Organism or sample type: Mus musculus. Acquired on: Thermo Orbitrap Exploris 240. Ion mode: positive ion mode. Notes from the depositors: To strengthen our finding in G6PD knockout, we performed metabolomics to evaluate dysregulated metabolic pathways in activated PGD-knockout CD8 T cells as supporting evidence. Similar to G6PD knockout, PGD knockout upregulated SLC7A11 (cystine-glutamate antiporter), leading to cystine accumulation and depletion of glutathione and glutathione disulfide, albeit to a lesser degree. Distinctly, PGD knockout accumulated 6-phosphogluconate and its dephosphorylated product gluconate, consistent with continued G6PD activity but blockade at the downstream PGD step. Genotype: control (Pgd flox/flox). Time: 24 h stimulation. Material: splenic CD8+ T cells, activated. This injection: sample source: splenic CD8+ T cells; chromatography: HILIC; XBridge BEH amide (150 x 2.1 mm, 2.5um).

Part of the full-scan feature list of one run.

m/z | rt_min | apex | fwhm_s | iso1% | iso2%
139.123 | 1.13 | 4.8e6 | 37 | - | -
139.123 | 1.17 | 4.6e6 | 7 | - | -
144.982 | 1.29 | 2.0e6 | 4 | - | -
122.096 | 1.31 | 2.0e6 | 8 | - | -
144.982 | 1.38 | 2.0e6 | 7 | - | -
157.084 | 1.57 | 8.0e5 | 31 | - | -
122.096 | 1.69 | 2.0e6 | 6 | - | -
144.982 | 1.87 | 2.1e6 | 13 | - | -
233.915 | 1.87 | 1.9e6 | 41 | - | -
164.143 | 1.87 | 1.3e6 | 37 | - | -
150.128 | 1.87 | 1.3e6 | 26 | - | -
178.159 | 1.87 | 1.1e6 | 24 | - | -
146.980 | 1.87 | 9.5e5 | 38 | - | -
532.354 | 1.90 | 2.4e7 | 11 | 34 | 6
504.324 | 1.90 | 1.9e7 | 7 | 32 | 6
545.350 | 1.90 | 4.6e6 | 12 | 34 | 6
560.386 | 1.90 | 2.2e6 | 12 | 36 | 7
586.402 | 1.90 | 1.3e6 | 11 | 40 | 8
618.392 | 1.90 | 9.3e5 | 10 | 34 | 7
344.228 | 1.92 | 9.9e5 | 39 | 13 | -
132.102 | 1.92 | 9.2e5 | 40 | - | -
139.123 | 1.94 | 4.8e6 | 8 | - | -
122.096 | 1.94 | 2.4e6 | 13 | - | -
144.982 | 2.03 | 1.8e6 | 9 | - | -
122.096 | 2.05 | 2.1e6 | 8 | - | -
355.063 | 2.10 | 1.2e6 | 7 | 18 | 3
240.180 | 2.18 | 1.9e6 | 7 | - | -
372.293 | 2.20 | 6.2e6 | 6 | 24 | 4
529.248 | 2.20 | 2.3e6 | 5 | 31 | 4
484.190 | 2.20 | 9.5e5 | 7 | 25 | 3
195.123 | 2.22 | 4.6e6 | 20 | - | -
358.278 | 2.22 | 8.3e5 | 5 | 17 | 3
344.261 | 2.24 | 1.1e7 | 5 | 21 | 4
139.123 | 2.24 | 4.2e6 | 24 | - | -
157.134 | 2.24 | 3.6e6 | 16 | - | -
132.102 | 2.24 | 1.2e6 | 71 | - | -
330.246 | 2.26 | 1.6e6 | 5 | 16 | 3
625.216 | 2.26 | 1.0e6 | 5 | 34 | 5
670.274 | 2.26 | 7.9e5 | 5 | 36 | -
316.231 | 2.27 | 2.4e6 | 4 | 17 | -
122.096 | 2.29 | 2.5e6 | 16 | - | -
708.512 | 2.31 | 1.3e7 | 8 | 48 | 13
776.234 | 2.31 | 5.0e6 | 6 | 74 | 58
850.253 | 2.31 | 3.0e6 | 6 | 80 | 63
924.271 | 2.31 | 1.4e6 | 6 | 86 | 69
150.128 | 2.31 | 1.3e6 | 40 | - | -
178.159 | 2.31 | 1.1e6 | 40 | - | -
674.289 | 2.31 | 9.8e5 | 6 | 28 | -
730.246 | 2.31 | 8.2e5 | 6 | 65 | 40
702.215 | 2.32 | 6.3e6 | 6 | 65 | 49
721.508 | 2.32 | 3.6e6 | 7 | 48 | 12
466.176 | 2.32 | 1.2e6 | 5 | 22 | -
680.481 | 2.34 | 2.5e7 | 7 | 46 | 12
628.196 | 2.34 | 8.3e6 | 6 | 58 | 41
663.454 | 2.34 | 8.1e6 | 11 | 46 | 11
736.544 | 2.34 | 3.2e6 | 8 | 47 | 13
654.333 | 2.34 | 2.1e6 | 6 | 34 | 7
518.369 | 2.34 | 1.7e6 | 6 | 30 | 5
656.228 | 2.34 | 1.1e6 | 6 | 52 | 34
780.571 | 2.34 | 1.1e6 | 8 | 49 | 14
536.429 | 2.34 | 1.0e6 | 6 | 28 | -
391.284 | 2.35 | 5.8e7 | 6 | 27 | 4
436.343 | 2.35 | 1.5e7 | 6 | 29 | 4
554.177 | 2.35 | 8.3e6 | 6 | 50 | 30
149.024 | 2.35 | 4.9e6 | 6 | 7 | -
407.386 | 2.35 | 3.6e6 | 6 | 22 | -
464.374 | 2.35 | 2.0e6 | 6 | 29 | 4
582.208 | 2.35 | 1.6e6 | 5 | 43 | 26
449.338 | 2.35 | 1.6e6 | 6 | 26 | -
798.589 | 2.35 | 1.1e6 | 4 | 56 | -
463.131 | 2.37 | 4.4e6 | 4 | 37 | 21
279.159 | 2.37 | 2.5e6 | 9 | 14 | -
480.158 | 2.37 | 2.1e6 | 5 | 35 | 19
538.445 | 2.37 | 1.8e6 | 5 | 32 | 6
336.313 | 2.38 | 2.4e7 | 6 | 20 | 1
340.358 | 2.38 | 5.0e6 | 6 | 23 | 2
326.342 | 2.38 | 3.7e6 | 6 | 18 | -
351.324 | 2.38 | 2.6e6 | 5 | 16 | -
508.189 | 2.38 | 1.4e6 | 6 | 35 | 21
389.113 | 2.40 | 4.0e6 | 6 | 29 | 15
371.102 | 2.40 | 3.6e6 | 8 | 28 | 14
445.121 | 2.40 | 2.3e6 | 6 | 31 | 17
246.152 | 2.40 | 1.4e6 | 5 | - | -
288.269 | 2.40 | 9.7e5 | 6 | 17 | -
312.327 | 2.42 | 6.9e6 | 6 | 21 | 1
260.238 | 2.42 | 5.8e6 | 6 | 19 | -
298.311 | 2.42 | 3.9e6 | 6 | 16 | -
297.083 | 2.42 | 3.1e6 | 6 | - | -
223.064 | 2.42 | 1.8e6 | 7 | - | -
167.055 | 2.42 | 1.2e6 | 6 | - | -
149.045 | 2.42 | 9.7e5 | 6 | - | -
269.248 | 2.42 | 9.5e5 | 6 | 10 | -
355.065 | 2.43 | 6.9e6 | 6 | 20 | 3
430.244 | 2.43 | 3.5e6 | 6 | 21 | 3
286.202 | 2.43 | 1.3e6 | 5 | 10 | -
269.175 | 2.43 | 1.1e6 | 5 | 8 | -
253.180 | 2.43 | 8.6e5 | 5 | - | -
139.123 | 2.45 | 4.6e6 | 7 | - | -
157.134 | 2.45 | 3.8e6 | 4 | - | -
284.295 | 2.45 | 3.5e6 | 6 | 15 | -
227.201 | 2.45 | 1.3e6 | 5 | 7 | -
270.280 | 2.45 | 1.1e6 | 6 | 11 | -
151.097 | 2.46 | 3.6e6 | 4 | 5 | -
401.342 | 2.46 | 1.0e6 | 5 | 24 | -
280.250 | 2.48 | 1.9e6 | 5 | 8 | -
338.342 | 2.50 | 2.0e6 | 7 | 18 | -
232.206 | 2.50 | 1.7e6 | 6 | 11 | -
377.327 | 2.50 | 1.3e6 | 5 | 17 | -
238.090 | 2.52 | 6.1e6 | 5 | 11 | -
234.185 | 2.52 | 1.1e6 | 5 | 10 | -
356.353 | 2.52 | 9.1e5 | 6 | 19 | -
363.311 | 2.52 | 8.8e5 | 5 | 16 | 16
452.396 | 2.53 | 2.4e6 | 5 | 25 | -
394.353 | 2.53 | 1.8e6 | 5 | 19 | -
538.432 | 2.53 | 1.1e6 | 6 | 31 | -
408.369 | 2.53 | 1.0e6 | 6 | 21 | -
438.380 | 2.55 | 4.4e6 | 5 | 24 | 3
424.364 | 2.55 | 3.7e6 | 5 | 23 | -
380.338 | 2.55 | 1.8e6 | 5 | 17 | -
444.333 | 2.55 | 1.4e6 | 5 | 24 | -
582.458 | 2.55 | 1.0e6 | 5 | 33 | -
432.238 | 2.56 | 4.9e7 | 6 | 27 | 4
415.212 | 2.56 | 3.6e7 | 6 | 26 | 4
482.406 | 2.56 | 5.9e6 | 5 | 26 | 4
846.443 | 2.56 | 4.1e6 | 4 | 53 | 14
496.422 | 2.56 | 3.1e6 | 6 | 27 | 5
352.307 | 2.56 | 1.7e6 | 5 | 16 | -
437.194 | 2.56 | 1.1e6 | 6 | 25 | -
172.170 | 2.56 | 9.4e5 | 5 | - | -
504.296 | 2.56 | 8.1e5 | 6 | 29 | -
460.269 | 2.58 | 6.6e7 | 6 | 29 | 5
473.265 | 2.58 | 8.7e6 | 7 | 27 | 4
488.301 | 2.58 | 4.2e6 | 7 | 30 | 4
514.317 | 2.58 | 3.7e6 | 6 | 33 | 6
680.481 | 2.58 | 1.6e6 | 7 | 45 | -
488.359 | 2.58 | 1.3e6 | 5 | 30 | -
571.338 | 2.58 | 1.0e6 | 6 | 35 | -
546.307 | 2.58 | 9.2e5 | 6 | 28 | -
468.390 | 2.60 | 4.3e6 | 5 | 24 | 4
540.448 | 2.60 | 2.9e6 | 5 | 29 | 5
164.143 | 2.60 | 1.4e6 | 47 | - | -
526.432 | 2.61 | 5.0e6 | 5 | 30 | 5
404.207 | 2.61 | 1.9e6 | 5 | 20 | -
387.181 | 2.61 | 1.7e6 | 5 | 22 | -
584.474 | 2.61 | 1.5e6 | 5 | 32 | 6
517.331 | 2.61 | 9.0e5 | 4 | 28 | -
217.107 | 2.61 | 8.7e5 | 5 | - | -
512.416 | 2.63 | 2.9e6 | 6 | 26 | 5
219.138 | 2.63 | 2.2e6 | 6 | 11 | -
324.846 | 2.63 | 1.5e6 | 14 | 5 | 42
322.848 | 2.63 | 1.2e6 | 14 | - | -
532.385 | 2.63 | 1.1e6 | 5 | 30 | -
316.212 | 2.65 | 9.5e6 | 5 | 17 | 1
570.458 | 2.65 | 2.2e6 | 6 | 32 | 6
219.899 | 2.65 | 1.0e6 | 14 | - | -
221.897 | 2.65 | 9.0e5 | 14 | - | -
186.149 | 2.65 | 7.8e5 | 6 | - | -
219.187 | 2.67 | 6.6e6 | 5 | 12 | -
160.043 | 2.67 | 2.6e6 | 4 | - | -
172.133 | 2.67 | 1.9e6 | 5 | 6 | -
380.164 | 2.67 | 1.2e6 | 7 | 15 | -
233.915 | 2.68 | 4.4e6 | 22 | 4 | 89
556.442 | 2.68 | 1.6e6 | 6 | 30 | 5
576.411 | 2.68 | 8.5e5 | 6 | 33 | -
288.290 | 2.68 | 8.3e5 | 5 | 14 | -
614.484 | 2.70 | 1.5e6 | 5 | 35 | 8
237.911 | 2.70 | 8.4e5 | 21 | - | -
600.469 | 2.72 | 1.6e6 | 5 | 31 | -
620.437 | 2.72 | 1.4e6 | 4 | 36 | -
658.510 | 2.72 | 1.1e6 | 5 | 31 | -
476.265 | 2.72 | 8.1e5 | 7 | 26 | -
643.226 | 2.73 | 3.7e6 | 6 | 36 | 6
664.463 | 2.73 | 1.4e6 | 5 | 35 | -
331.109 | 2.73 | 1.2e6 | 7 | 14 | -
243.183 | 2.73 | 1.1e6 | 5 | 27 | -
644.495 | 2.73 | 9.0e5 | 5 | 33 | -
135.102 | 2.73 | 8.2e5 | 32 | - | -
157.134 | 2.75 | 4.0e6 | 19 | - | -
185.165 | 2.75 | 1.4e6 | 46 | 9 | -
210.197 | 2.75 | 1.2e6 | 39 | - | -
669.205 | 2.75 | 1.1e6 | 5 | 34 | -
122.096 | 2.77 | 4.6e6 | 8 | 7 | -
708.490 | 2.77 | 1.1e6 | 4 | 39 | -
680.481 | 2.78 | 2.4e6 | 9 | 50 | 11
367.180 | 2.78 | 2.2e6 | 8 | 17 | -
354.185 | 2.78 | 1.7e6 | 5 | - | -
752.517 | 2.78 | 8.0e5 | 5 | 41 | -
309.127 | 2.80 | 1.0e8 | 8 | 17 | 4
187.144 | 2.80 | 4.8e6 | 5 | 8 | -
617.247 | 2.80 | 3.9e6 | 3 | 33 | -
748.529 | 2.80 | 3.4e6 | 4 | 44 | -
724.529 | 2.80 | 3.1e6 | 5 | 44 | 14
176.074 | 2.80 | 3.0e6 | 5 | 8 | -
790.539 | 2.80 | 2.6e6 | 4 | 49 | -
750.544 | 2.80 | 2.5e6 | 5 | 48 | -
752.560 | 2.80 | 1.1e6 | 6 | 41 | -
774.544 | 2.80 | 1.0e6 | 4 | 49 | -
902.576 | 2.80 | 9.9e5 | 4 | 52 | -
776.559 | 2.80 | 8.0e5 | 4 | 45 | -
766.540 | 2.81 | 3.8e6 | 6 | 45 | -
